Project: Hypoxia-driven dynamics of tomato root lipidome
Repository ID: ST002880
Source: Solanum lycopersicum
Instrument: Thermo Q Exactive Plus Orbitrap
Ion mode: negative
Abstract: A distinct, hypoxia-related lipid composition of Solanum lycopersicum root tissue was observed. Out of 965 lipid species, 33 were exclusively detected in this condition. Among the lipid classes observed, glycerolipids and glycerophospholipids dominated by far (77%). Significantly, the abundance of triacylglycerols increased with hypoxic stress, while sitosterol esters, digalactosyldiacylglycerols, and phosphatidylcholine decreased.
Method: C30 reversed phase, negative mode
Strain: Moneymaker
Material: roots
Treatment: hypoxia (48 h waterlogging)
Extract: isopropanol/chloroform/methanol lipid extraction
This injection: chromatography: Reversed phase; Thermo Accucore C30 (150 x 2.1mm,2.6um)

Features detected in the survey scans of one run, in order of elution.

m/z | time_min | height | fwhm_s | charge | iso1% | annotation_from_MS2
301.1657 | 1.27 | 8.4e5 | 8 | 1 | 15 | C15H25O6-
440.1926 | 1.35 | 3.9e6 | 29 | - | - | C21H30NO9-
508.1798 | 1.35 | 3.3e6 | 10 | 1 | 24 |
394.1871 | 1.35 | 2.1e6 | 29 | 1 | 24 | C20H28NO7-
554.1699 | 1.35 | 8.7e5 | 27 | 1 | 30 |
100.9322 | 1.48 | 4.3e6 | 24 | - | - |
237.1494 | 1.48 | 7.1e5 | 21 | - | - |
116.9271 | 1.51 | 9.4e6 | 21 | 1 | 0 |
302.0464 | 1.54 | 6.7e5 | 18 | 1 | 13 |
257.0487 | 1.54 | 6.4e5 | 18 | 1 | 11 |
113.9249 | 1.56 | 9.9e5 | 27 | - | - |
117.9177 | 1.56 | 7.0e5 | 24 | - | - |
173.9253 | 1.56 | 6.3e5 | 22 | - | - |
144.9223 | 1.64 | 1.9e7 | 43 | - | - |
112.9842 | 1.64 | 1.5e7 | 16 | - | - |
142.9278 | 1.64 | 1.0e6 | 29 | - | - |
100.9245 | 1.64 | 5.6e5 | 38 | - | - |
194.9236 | 1.67 | 1.2e6 | 454 | - | - |
359.2078 | 1.67 | 1.0e6 | 24 | 1 | 21 |
441.1960 | 1.67 | 8.1e5 | 29 | - | - |
114.9327 | 1.70 | 6.6e5 | 73 | - | - |
193.9260 | 1.72 | 4.7e6 | 612 | 1 | 3 |
192.9281 | 1.72 | 2.8e6 | 503 | - | - |
149.9357 | 1.72 | 1.4e6 | 296 | 1 | 3 |
441.1768 | 1.72 | 5.2e5 | 30 | 1 | 27 |
158.9744 | 1.75 | 1.9e7 | 27 | - | - |
133.9223 | 1.75 | 9.4e5 | 37 | - | - |
115.9193 | 1.78 | 2.6e7 | 472 | 1 | 0 |
116.9271 | 1.78 | 1.3e7 | 89 | - | - |
132.9222 | 1.78 | 8.3e6 | 479 | 1 | 0 |
100.9322 | 1.78 | 6.0e6 | 19 | - | - |
116.9195 | 1.78 | 3.1e6 | 288 | 1 | 8 |
156.9800 | 1.78 | 9.2e5 | 37 | 1 | 5 |
159.9746 | 1.80 | 2.1e6 | 8 | - | - |
311.1688 | 1.80 | 1.4e6 | 35 | 1 | 18 |
293.1793 | 1.83 | 1.2e7 | 11 | 1 | 16 |
233.1544 | 1.83 | 2.6e6 | 21 | - | - |
145.9225 | 1.83 | 2.1e6 | 258 | - | - |
159.9778 | 1.83 | 5.9e5 | 26 | - | - |
325.1844 | 1.86 | 1.0e6 | 40 | 1 | 24 |
101.9323 | 1.86 | 7.5e5 | 472 | 1 | 7 |
142.9278 | 1.91 | 9.2e5 | 256 | - | - |
117.9350 | 1.93 | 8.4e5 | 57 | - | - |
160.9728 | 1.93 | 5.8e5 | 26 | - | - |
112.9842 | 1.96 | 1.6e7 | 48 | - | - |
144.9222 | 2.01 | 1.8e7 | 8 | - | - |
189.9203 | 2.25 | 2.3e6 | 115 | - | - |
564.3306 | 2.25 | 1.4e6 | 30 | 1 | 29 | LPC 18:2, C26H50NO7P [M+HCOO]-
145.9301 | 2.25 | 1.1e6 | 116 | - | - |
190.9276 | 2.25 | 1.0e6 | 6 | - | - |
173.9253 | 2.25 | 9.2e5 | 68 | - | - |
231.9313 | 2.25 | 8.7e5 | 6 | - | - |
100.9245 | 2.25 | 6.2e5 | 27 | - | - |
235.9258 | 2.25 | 5.6e5 | 200 | - | - |
100.9321 | 2.33 | 4.8e6 | 8 | - | - |
476.2782 | 2.36 | 1.7e6 | 29 | 1 | 29 | LPE 18:2, C23H44NO7P [M-H]-
100.9322 | 2.62 | 4.9e6 | 35 | - | - |
133.9223 | 2.62 | 8.0e5 | 22 | - | - |
117.9350 | 2.65 | 8.3e5 | 76 | - | - |
133.9223 | 2.73 | 7.8e5 | 6 | - | - |
339.1999 | 2.81 | 6.7e5 | 41 | 1 | 25 |
133.9223 | 2.84 | 7.5e5 | 37 | - | - |
540.3307 | 3.07 | 3.6e6 | 27 | 1 | 28 |
100.9321 | 3.10 | 4.2e6 | 10 | - | - |
452.2783 | 3.21 | 3.8e6 | 24 | 1 | 23 |
573.3902 | 3.34 | 2.7e6 | 30 | 1 | 32 |
444.1246 | 3.37 | 3.1e6 | 19 | 1 | 28 |
399.1268 | 3.37 | 1.2e6 | 18 | 1 | 25 |
299.2017 | 3.37 | 8.3e5 | 18 | 1 | 26 |
473.2825 | 3.37 | 6.7e5 | 19 | 1 | 31 |
485.3378 | 3.47 | 5.1e6 | 25 | 1 | 25 |
117.9350 | 3.47 | 8.4e5 | 31 | - | - |
133.9223 | 3.47 | 7.1e5 | 28 | - | - |
321.2105 | 3.58 | 9.7e5 | 21 | 1 | 20 |
173.9253 | 3.58 | 7.7e5 | 55 | 1 | 3 |
265.1810 | 3.60 | 9.8e5 | 16 | 1 | 19 | C16H25O3-
219.1749 | 3.63 | 2.8e7 | 17 | 1 | 15 |
554.3463 | 3.66 | 1.3e6 | 28 | 1 | 31 |
117.9177 | 3.66 | 5.7e5 | 8 | - | - |
199.8503 | 3.74 | 7.3e5 | 108 | - | - |
466.2938 | 3.85 | 1.1e6 | 27 | 1 | 26 | LPE 17:0, C22H46NO7P [M-H]-
303.8985 | 3.88 | 7.5e5 | 109 | 1 | 25 |
100.9322 | 4.03 | 4.6e6 | 51 | - | - |
117.9177 | 4.06 | 7.2e5 | 6 | - | - |
144.9222 | 4.08 | 1.8e7 | 124 | 1 | 1 |
116.9271 | 4.08 | 1.2e7 | 215 | - | - |
117.9350 | 4.08 | 1.0e6 | 136 | - | - |
100.9245 | 4.08 | 6.1e5 | 40 | - | - |
133.9223 | 4.16 | 8.8e5 | 44 | - | - |
113.9249 | 4.19 | 1.2e6 | 13 | - | - |
100.9321 | 4.27 | 5.4e6 | 14 | - | - |
117.9177 | 4.27 | 7.4e5 | 19 | - | - |
118.9250 | 4.29 | 8.4e5 | 25 | - | - |
114.9327 | 4.35 | 6.6e5 | 111 | - | - |
271.2280 | 4.37 | 6.6e5 | 24 | 1 | 17 |
117.9177 | 4.46 | 5.6e5 | 14 | - | - |
100.9321 | 4.54 | 4.4e6 | 10 | - | - |
100.9321 | 4.66 | 3.9e6 | 6 | - | - |
117.9177 | 4.67 | 5.5e5 | 6 | - | - |
100.9321 | 4.73 | 4.1e6 | 6 | - | - |
133.9223 | 4.77 | 7.9e5 | 27 | - | - |
100.9321 | 4.82 | 4.4e6 | 8 | - | - |
117.9177 | 4.82 | 5.9e5 | 15 | - | - |
100.9321 | 5.02 | 4.6e6 | 6 | - | - |
117.9177 | 5.02 | 6.2e5 | 9 | - | - |
100.9321 | 5.14 | 4.4e6 | 9 | - | - |
118.9228 | 5.14 | 1.3e6 | 139 | - | - |
133.9223 | 5.14 | 7.8e5 | 11 | - | - |
133.9223 | 5.28 | 8.4e5 | 4 | - | - |
117.9177 | 5.28 | 6.0e5 | 13 | - | - |
100.9321 | 5.49 | 4.8e6 | 19 | - | - |
258.9008 | 5.51 | 1.6e6 | 357 | - | - |
113.9249 | 5.51 | 1.0e6 | 43 | - | - |
117.9177 | 5.51 | 6.7e5 | 19 | - | - |
113.9875 | 5.51 | 5.5e5 | 41 | - | - |
424.1560 | 5.57 | 1.0e6 | 20 | 1 | 27 |
133.9223 | 5.57 | 7.8e5 | 44 | - | - |
379.1582 | 5.57 | 6.3e5 | 20 | 1 | 19 |
114.9327 | 5.75 | 5.5e5 | 192 | - | - |
100.9321 | 5.78 | 4.7e6 | 13 | - | - |
117.9177 | 5.78 | 5.7e5 | 9 | - | - |
145.9225 | 5.80 | 1.7e6 | 271 | - | - |
113.9249 | 5.80 | 1.0e6 | 17 | - | - |
265.1445 | 5.80 | 5.4e5 | 8 | 1 | 16 | C15H21O4-
113.9249 | 5.91 | 9.5e5 | 11 | - | - |
448.1560 | 6.01 | 1.1e6 | 18 | 1 | 29 |
149.9358 | 6.06 | 1.1e6 | 396 | - | - |
116.9196 | 6.28 | 2.2e6 | 57 | - | - |
113.9249 | 6.28 | 9.3e5 | 95 | - | - |
117.9177 | 6.28 | 5.6e5 | 11 | - | - |
142.9279 | 6.36 | 7.5e5 | 47 | - | - |
117.9177 | 6.45 | 5.5e5 | 9 | - | - |
100.9322 | 6.54 | 4.2e6 | 8 | - | - |
117.9177 | 6.64 | 5.8e5 | 19 | - | - |
158.9744 | 6.80 | 2.9e7 | 38 | 1 | 3 |
355.1584 | 6.80 | 3.6e6 | 10 | 1 | 22 |
159.9746 | 6.80 | 3.1e6 | 39 | 1 | 11 |
400.1559 | 6.80 | 2.7e6 | 18 | 1 | 24 |
156.9800 | 6.80 | 1.5e6 | 38 | - | - |
339.2330 | 6.82 | 6.3e5 | 36 | 1 | 27 |
142.9278 | 6.93 | 5.2e5 | 10 | - | - |
100.9322 | 6.98 | 4.5e6 | 24 | - | - |
499.3642 | 7.06 | 5.1e5 | 24 | - | - | C28H51O7-
426.1718 | 7.09 | 1.6e6 | 17 | 1 | 28 |
381.1740 | 7.09 | 1.1e6 | 17 | 1 | 22 |
100.9322 | 7.17 | 4.5e6 | 11 | - | - |
116.9196 | 7.27 | 2.2e6 | 16 | - | - |
142.9279 | 7.30 | 7.4e5 | 124 | - | - |
117.9177 | 7.30 | 6.1e5 | 10 | - | - |
100.9322 | 7.49 | 4.6e6 | 46 | - | - |
117.9177 | 7.49 | 5.3e5 | 11 | - | - |
116.9196 | 7.51 | 2.2e6 | 44 | - | - |
113.9876 | 7.62 | 5.6e5 | 157 | - | - |
117.9177 | 7.70 | 5.5e5 | 10 | - | - |
117.9177 | 7.83 | 5.4e5 | 6 | - | - |
117.9177 | 7.91 | 5.2e5 | 8 | - | - |
200.8582 | 7.94 | 8.6e5 | 359 | - | - |
113.9249 | 7.99 | 8.6e5 | 13 | - | - |
100.9322 | 8.10 | 4.4e6 | 16 | - | - |
116.9196 | 8.25 | 2.2e6 | 11 | - | - |
100.9322 | 8.28 | 4.1e6 | 14 | - | - |
113.9249 | 8.28 | 9.0e5 | 19 | - | - |
117.9177 | 8.28 | 5.8e5 | 26 | - | - |
792.4825 | 8.36 | 1.1e6 | 16 | 1 | 44 | PC 34:7, C42H70NO8P [M+HCOO]-
116.9272 | 8.49 | 1.1e7 | 119 | 1 | 0 |
116.9197 | 8.49 | 2.3e6 | 11 | - | - |
212.9104 | 8.49 | 1.7e6 | 126 | - | - |
117.9273 | 8.49 | 1.3e6 | 219 | - | - |
117.9350 | 8.49 | 1.2e6 | 126 | - | - |
113.9249 | 8.49 | 9.6e5 | 46 | - | - |
133.9224 | 8.49 | 8.0e5 | 250 | - | - |
117.9177 | 8.49 | 5.1e5 | 6 | - | - |
669.4587 | 8.68 | 7.3e5 | 9 | 1 | 38 |
704.4300 | 8.68 | 6.2e5 | 17 | 1 | 48 | PE 34:7, C39H64NO8P [M-H]-
116.9272 | 8.73 | 9.4e6 | 22 | - | - |
113.9876 | 8.81 | 5.9e5 | 49 | - | - |
100.9322 | 8.94 | 4.2e6 | 52 | - | - |
383.1897 | 8.94 | 1.5e6 | 13 | 1 | 22 |
428.1872 | 8.94 | 1.3e6 | 13 | 1 | 27 |
117.9350 | 8.97 | 1.2e6 | 35 | - | - |
134.8934 | 8.97 | 1.1e6 | 38 | - | - |
117.9178 | 8.97 | 5.3e5 | 29 | - | - |
794.4983 | 9.36 | 2.5e6 | 14 | 1 | 49 | PC 34:6, C42H72NO8P [M+HCOO]-
536.3723 | 9.42 | 1.9e6 | 14 | 1 | 30 |
789.4800 | 9.44 | 1.5e6 | 14 | 1 | 50 |
736.4929 | 9.44 | 8.8e5 | 8 | 1 | 42 | C41H72NO8P [M-H]-
409.3113 | 9.49 | 5.5e6 | 11 | 1 | 31 |
116.9196 | 9.55 | 1.6e6 | 16 | - | - |
258.9008 | 9.55 | 1.2e6 | 18 | - | - |
142.9279 | 9.57 | 5.5e5 | 18 | - | - |
134.8934 | 9.57 | 5.1e5 | 40 | - | - |
706.4458 | 9.68 | 1.9e6 | 16 | 1 | 43 | PE 34:6, C39H66NO8P [M-H]-
113.9876 | 9.70 | 5.2e5 | 26 | - | - |
796.5140 | 9.89 | 6.5e5 | 16 | 1 | 44 | PC 34:5, C42H74NO8P [M+HCOO]-
100.9322 | 9.92 | 3.6e6 | 16 | - | - |
142.9279 | 9.94 | 5.3e5 | 10 | - | - |
116.9196 | 9.97 | 1.8e6 | 26 | 1 | 7 |
791.4957 | 9.97 | 1.1e6 | 8 | 1 | 48 |
116.9272 | 10.00 | 9.2e6 | 55 | - | - |
117.9350 | 10.00 | 1.1e6 | 45 | - | - |
114.9327 | 10.00 | 5.2e5 | 73 | - | - |
142.9279 | 10.02 | 5.7e5 | 11 | - | - |
822.5296 | 10.23 | 6.1e6 | 16 | 1 | 49 | PC 36:6, C44H76NO8P [M+HCOO]-
855.5033 | 10.29 | 1.2e6 | 10 | 1 | 51 | PI 36:5, C45H77O13P [M-H]-
981.5795 | 10.31 | 3.1e6 | 16 | 1 | 56 |
738.5085 | 10.39 | 2.0e6 | 10 | 1 | 46 |
550.3881 | 10.42 | 7.6e5 | 14 | 1 | 31 |
134.8934 | 10.42 | 5.1e5 | 51 | - | - |
116.9196 | 10.44 | 1.4e6 | 16 | - | - |
222.8778 | 10.44 | 5.6e5 | 13 | - | - |
770.4983 | 10.53 | 6.1e5 | 13 | 1 | 46 |
734.4771 | 10.61 | 4.8e6 | 13 | 1 | 45 | C41H70NO8P [M-H]-
355.3220 | 10.63 | 1.2e6 | 11 | 1 | 21 |
113.9876 | 10.69 | 5.4e5 | 19 | - | - |
100.9322 | 10.71 | 4.0e6 | 21 | - | - |
212.9103 | 10.71 | 1.4e6 | 51 | - | - |
117.9350 | 10.71 | 1.1e6 | 57 | - | - |
258.9008 | 10.71 | 9.4e5 | 37 | - | - |
113.9249 | 10.71 | 8.0e5 | 53 | - | - |
142.9278 | 10.71 | 5.3e5 | 18 | - | - |
200.8582 | 10.71 | 5.2e5 | 50 | - | - |
116.9196 | 10.77 | 1.8e6 | 18 | - | - |
764.4875 | 10.79 | 1.6e6 | 8 | 1 | 42 |
682.4456 | 10.93 | 6.4e5 | 14 | 1 | 43 | PE 32:4, C37H66NO8P [M-H]-
116.9196 | 10.98 | 1.6e6 | 11 | - | - |
798.5294 | 10.98 | 1.1e6 | 16 | 1 | 49 |
112.9842 | 11.01 | 2.6e7 | 371 | - | - |
116.9272 | 11.04 | 8.3e6 | 18 | 1 | 0 |
133.9224 | 11.06 | 5.7e5 | 27 | - | - |
116.9196 | 11.12 | 1.7e6 | 10 | - | - |
100.9322 | 11.28 | 1.1e6 | 6 | - | - |
112.9842 | 11.33 | 1.3e7 | 5 | - | - |
786.5296 | 11.34 | 9.2e5 | 16 | 1 | 49 |
824.5451 | 11.36 | 1.7e7 | 15 | 1 | 49 | PC 36:5, C44H78NO8P [M+HCOO]-
831.5032 | 11.41 | 5.1e6 | 7 | 1 | 46 | PI 34:3, C43H77O13P [M-H]-
100.9322 | 11.41 | 9.8e5 | 5 | - | - |
857.5187 | 11.42 | 1.1e6 | 9 | 1 | 47 |
819.5276 | 11.46 | 4.3e6 | 13 | 1 | 52 |
983.5951 | 11.47 | 8.3e5 | 7 | 1 | 56 |
100.9322 | 11.49 | 2.1e6 | 7 | - | - |
117.9350 | 11.49 | 6.4e5 | 7 | - | - |
808.5140 | 11.54 | 1.5e6 | 8 | 1 | 46 |
564.4036 | 11.54 | 1.4e6 | 9 | 1 | 30 |
693.4504 | 11.54 | 1.1e6 | 15 | 1 | 37 | PA 36:5, C39H67O8P [M-H]-
112.9842 | 11.57 | 2.4e7 | 32 | - | - |
116.9272 | 11.57 | 6.8e6 | 23 | - | - |
116.9196 | 11.57 | 1.4e6 | 14 | - | - |
117.9350 | 11.57 | 8.6e5 | 27 | - | - |
212.9104 | 11.57 | 8.1e5 | 22 | - | - |
117.9273 | 11.57 | 7.6e5 | 30 | - | - |
756.4825 | 11.57 | 5.3e5 | 8 | 1 | 41 |
698.4772 | 11.81 | 6.1e5 | 15 | 1 | 42 | PE 33:3, C38H70NO8P [M-H]-
736.4927 | 11.84 | 1.7e7 | 15 | 1 | 43 | PE 36:5, C41H72NO8P [M-H]-
743.4873 | 11.91 | 2.5e6 | 15 | 1 | 40 | PG 34:3, C40H73O10P [M-H]-
766.5031 | 11.93 | 1.8e6 | 14 | 1 | 43 |
740.4875 | 11.96 | 6.2e5 | 11 | 1 | 46 |
339.2330 | 12.04 | 1.1e6 | 63 | 1 | 26 |
117.9350 | 12.04 | 8.8e5 | 6 | - | - |
758.5426 | 12.09 | 1.9e7 | 16 | 1 | 45 | C41H76NO11-
872.5200 | 12.09 | 3.1e6 | 18 | 1 | 60 |
845.5188 | 12.09 | 1.9e6 | 11 | 1 | 46 | PI 35:3, C44H79O13P [M-H]-
826.5302 | 12.09 | 1.5e6 | 16 | 1 | 46 |
712.5349 | 12.09 | 1.2e6 | 16 | 1 | 43 |
116.9196 | 12.15 | 2.1e6 | 26 | 1 | 6 |
158.9744 | 12.18 | 2.0e7 | 35 | 1 | 3 |
115.9194 | 12.18 | 1.7e7 | 35 | - | - |
132.9222 | 12.18 | 5.5e6 | 35 | - | - |
100.9322 | 12.18 | 4.2e6 | 34 | - | - |
159.9746 | 12.18 | 2.3e6 | 35 | - | - |
156.9800 | 12.18 | 9.9e5 | 35 | 1 | 6 |
133.9224 | 12.18 | 6.7e5 | 35 | 1 | 8 |
101.9323 | 12.18 | 5.0e5 | 35 | - | - |
144.9223 | 12.20 | 9.5e6 | 34 | - | - |
116.9272 | 12.20 | 9.1e6 | 35 | - | - |
145.9225 | 12.20 | 1.1e6 | 34 | 1 | 10 |
117.9350 | 12.20 | 1.1e6 | 21 | - | - |
117.9273 | 12.20 | 1.0e6 | 29 | 1 | 9 |
113.9249 | 12.20 | 8.1e5 | 35 | - | - |
189.9204 | 12.20 | 6.6e5 | 35 | - | - |
112.9842 | 12.23 | 2.6e7 | 31 | 1 | 2 |
118.9229 | 12.31 | 5.8e5 | 19 | - | - |
116.9196 | 12.34 | 1.8e6 | 18 | - | - |
212.9104 | 12.34 | 1.3e6 | 15 | - | - |
258.9008 | 12.34 | 8.6e5 | 15 | - | - |
686.4771 | 12.36 | 8.7e5 | 18 | 1 | 42 |
575.4353 | 12.39 | 7.9e5 | 8 | 1 | 39 |
817.5146 | 12.42 | 5.2e5 | 15 | 1 | 53 |
788.5452 | 12.59 | 1.4e6 | 17 | 1 | 48 | PC 33:2, C41H78NO8P [M+HCOO]-
757.5029 | 12.60 | 8.5e5 | 15 | - | - | PG 35:3, C41H75O10P [M-H]-
826.5607 | 12.62 | 1.9e7 | 14 | 1 | 49 |
833.5188 | 12.64 | 8.0e6 | 8 | 1 | 47 | PI 34:2, C43H79O13P [M-H]-
800.5451 | 12.64 | 6.0e6 | 16 | 1 | 49 | PC 34:3, C42H78NO8P [M+HCOO]-
821.5429 | 12.71 | 1.4e6 | 9 | 1 | 50 |
742.5480 | 12.71 | 8.0e5 | 8 | 1 | 45 | C41H76NO10-
985.6106 | 12.73 | 7.1e5 | 9 | 1 | 61 |
810.5297 | 12.76 | 2.0e6 | 15 | 1 | 48 |
959.5951 | 12.76 | 7.2e5 | 9 | 1 | 55 |
695.4661 | 12.79 | 1.1e6 | 22 | 1 | 42 | PA 36:4, C39H69O8P [M-H]-
784.5137 | 12.79 | 6.8e5 | 10 | 1 | 49 |
669.4505 | 12.81 | 5.5e5 | 20 | 1 | 44 | PA 34:3, C37H67O8P [M-H]-
100.9322 | 12.83 | 1.4e6 | 13 | - | - |
772.5583 | 12.86 | 3.6e6 | 12 | 1 | 46 | C42H78NO11-
758.4981 | 12.86 | 8.0e5 | 11 | 1 | 47 | PS 34:2, C40H74NO10P [M-H]-
886.5355 | 12.86 | 5.8e5 | 8 | 1 | 61 |
840.5456 | 12.86 | 4.9e5 | 12 | 1 | 42 |
132.9222 | 12.88 | 2.3e6 | 23 | - | - |
116.9195 | 12.88 | 8.1e5 | 11 | - | - |
859.5343 | 12.88 | 6.1e5 | 13 | 1 | 46 | PI 36:3, C45H81O13P [M-H]-
117.9350 | 12.88 | 5.3e5 | 21 | - | - |
789.5485 | 12.90 | 5.0e5 | 13 | 1 | 26 |
383.3532 | 12.92 | 1.7e6 | 13 | 1 | 27 |
700.4927 | 13.14 | 1.2e6 | 15 | 1 | 44 | PE 33:2, C38H72NO8P [M-H]-
738.5083 | 13.16 | 2.0e7 | 14 | 1 | 45 | PE 36:4, C41H74NO8P [M-H]-
745.5027 | 13.16 | 5.5e6 | 10 | 1 | 44 | PG 34:2, C40H75O10P [M-H]-
712.4926 | 13.18 | 8.0e6 | 13 | 1 | 45 | PE 34:3, C39H72NO8P [M-H]-
742.5029 | 13.21 | 2.0e6 | 10 | 1 | 46 |
782.6382 | 13.23 | 1.3e6 | 11 | 1 | 46 |
753.5419 | 13.28 | 9.1e5 | 11 | 1 | 45 |
840.5763 | 13.34 | 1.5e6 | 12 | 1 | 47 |
847.5343 | 13.36 | 4.2e6 | 11 | 1 | 48 | PI 35:2, C44H81O13P [M-H]-
814.5608 | 13.41 | 4.2e6 | 13 | 1 | 49 | PC 35:3, C43H80NO8P [M+HCOO]-
700.4927 | 13.45 | 1.3e6 | 13 | 1 | 43 | PE 33:2, C38H72NO8P [M-H]-
973.6108 | 13.50 | 5.2e5 | 10 | 1 | 56 |
100.9322 | 13.53 | 1.9e6 | 27 | - | - |
117.9350 | 13.53 | 5.7e5 | 10 | - | - |
116.9195 | 13.58 | 1.2e6 | 32 | - | - |
740.5468 | 13.61 | 3.6e6 | 14 | 1 | 40 |
158.9745 | 13.66 | 1.4e7 | 40 | 1 | 3 |
156.9800 | 13.66 | 6.5e5 | 41 | 1 | 5 |
144.9223 | 13.69 | 7.5e6 | 24 | 1 | 1 |
132.9222 | 13.69 | 3.9e6 | 40 | - | - |
100.9322 | 13.69 | 2.9e6 | 15 | - | - |
116.9196 | 13.69 | 1.3e6 | 11 | 1 | 9 |
117.9350 | 13.69 | 8.3e5 | 13 | - | - |
112.9842 | 13.72 | 2.9e7 | 38 | 1 | 2 |
159.9746 | 13.74 | 1.6e6 | 26 | - | - |
212.9104 | 13.74 | 9.7e5 | 21 | - | - |
145.9225 | 13.74 | 8.7e5 | 23 | 1 | 9 |
113.9249 | 13.74 | 6.0e5 | 26 | - | - |
115.9193 | 13.77 | 1.2e7 | 40 | 1 | 11 |
116.9272 | 13.77 | 7.1e6 | 39 | - | - |
759.5185 | 13.77 | 1.6e6 | 18 | - | - | PG 35:2, C41H77O10P [M-H]-
258.9008 | 13.77 | 6.3e5 | 16 | - | - |
752.5239 | 13.77 | 6.2e5 | 13 | 1 | 45 | PE 37:4, C42H76NO8P [M-H]-
133.9224 | 13.77 | 5.2e5 | 24 | 1 | 9 |
760.5219 | 13.91 | 7.4e5 | 18 | 1 | 25 |
726.5085 | 13.93 | 1.6e6 | 17 | 1 | 44 |
802.5608 | 13.99 | 2.0e7 | 15 | 1 | 47 |
100.9322 | 14.06 | 7.7e5 | 7 | - | - |
823.5582 | 14.08 | 1.4e6 | 10 | 1 | 46 |
132.9222 | 14.08 | 1.3e6 | 17 | - | - |
688.4922 | 14.08 | 6.2e5 | 10 | - | - |
786.5296 | 14.11 | 2.1e6 | 13 | 1 | 47 |
961.6107 | 14.11 | 1.6e6 | 10 | 1 | 55 |
100.9322 | 14.15 | 8.2e5 | 11 | - | - |
112.9842 | 14.18 | 1.5e7 | 6 | 1 | 2 |
132.9222 | 14.18 | 1.2e6 | 6 | - | - |
835.5346 | 14.19 | 7.3e5 | 10 | 1 | 50 | PI 34:1, C43H81O13P [M-H]-
828.5763 | 14.21 | 6.7e6 | 14 | 1 | 50 |
575.5386 | 14.22 | 1.5e7 | 13 | 1 | 38 |
643.5262 | 14.24 | 2.7e6 | 13 | 1 | 40 |
574.5325 | 14.24 | 9.8e5 | 13 | - | - |
689.5166 | 14.29 | 8.1e5 | 18 | 1 | 51 |
671.4662 | 14.32 | 1.1e6 | 25 | 1 | 40 | PA 34:2, C37H69O8P [M-H]-
112.9842 | 14.35 | 2.3e7 | 17 | 1 | 2 |
132.9222 | 14.37 | 2.1e6 | 14 | - | - |
100.9322 | 14.37 | 1.6e6 | 11 | - | - |
116.9195 | 14.37 | 7.0e5 | 10 | 1 | 8 |
797.6046 | 14.40 | 1.3e6 | 13 | 1 | 50 |
721.5028 | 14.50 | 8.6e5 | 16 | 1 | 45 | PG 32:0, C38H75O10P [M-H]-
132.9222 | 14.55 | 1.9e6 | 11 | - | - |
100.9322 | 14.55 | 1.2e6 | 9 | - | - |
116.9195 | 14.55 | 5.8e5 | 13 | - | - |
714.5083 | 14.58 | 3.0e7 | 14 | 1 | 43 | PE 34:2, C39H74NO8P [M-H]-
747.5187 | 14.64 | 6.3e5 | 13 | 1 | 45 | PG 34:1, C40H77O10P [M-H]-
740.5241 | 14.72 | 2.5e6 | 12 | 1 | 46 | PE 36:3, C41H76NO8P [M-H]-
818.5829 | 14.73 | 9.5e5 | 12 | - | - |
816.5764 | 14.74 | 6.9e6 | 12 | - | - | PC 35:2, C43H82NO8P [M+HCOO]-
817.5798 | 14.77 | 3.4e6 | 12 | - | - |
132.9222 | 14.80 | 1.4e6 | 7 | - | - |
828.5766 | 14.86 | 8.9e5 | 11 | 1 | 56 |
975.6264 | 14.87 | 5.6e5 | 10 | 1 | 55 |
113.9876 | 14.90 | 5.1e5 | 7 | - | - |
842.5921 | 14.97 | 1.6e6 | 12 | 1 | 50 |
709.5523 | 15.02 | 2.6e6 | 10 | 1 | 43 |
116.9195 | 15.07 | 9.3e5 | 6 | - | - |
117.9350 | 15.10 | 7.0e5 | 9 | - | - |
158.9745 | 15.15 | 1.1e7 | 40 | - | - |
132.9222 | 15.15 | 3.2e6 | 37 | - | - |
100.9322 | 15.15 | 2.2e6 | 39 | - | - |
116.9196 | 15.15 | 1.1e6 | 28 | - | - |
113.9876 | 15.15 | 6.2e5 | 25 | - | - |
159.9746 | 15.18 | 1.2e6 | 41 | 1 | 11 |
156.9800 | 15.20 | 5.4e5 | 40 | 1 | 4 |
735.5187 | 15.23 | 9.4e5 | 13 | 1 | 43 | PG 33:0, C39H77O10P [M-H]-
728.5239 | 15.33 | 1.1e7 | 14 | 1 | 42 | PE 35:2, C40H76NO8P [M-H]-
740.5241 | 15.43 | 1.1e6 | 11 | 1 | 44 | PE 36:3, C41H76NO8P [M-H]-
212.9104 | 15.43 | 8.1e5 | 36 | - | - |
113.9876 | 15.51 | 6.0e5 | 16 | - | - |
799.5582 | 15.54 | 5.8e5 | 11 | 1 | 49 |
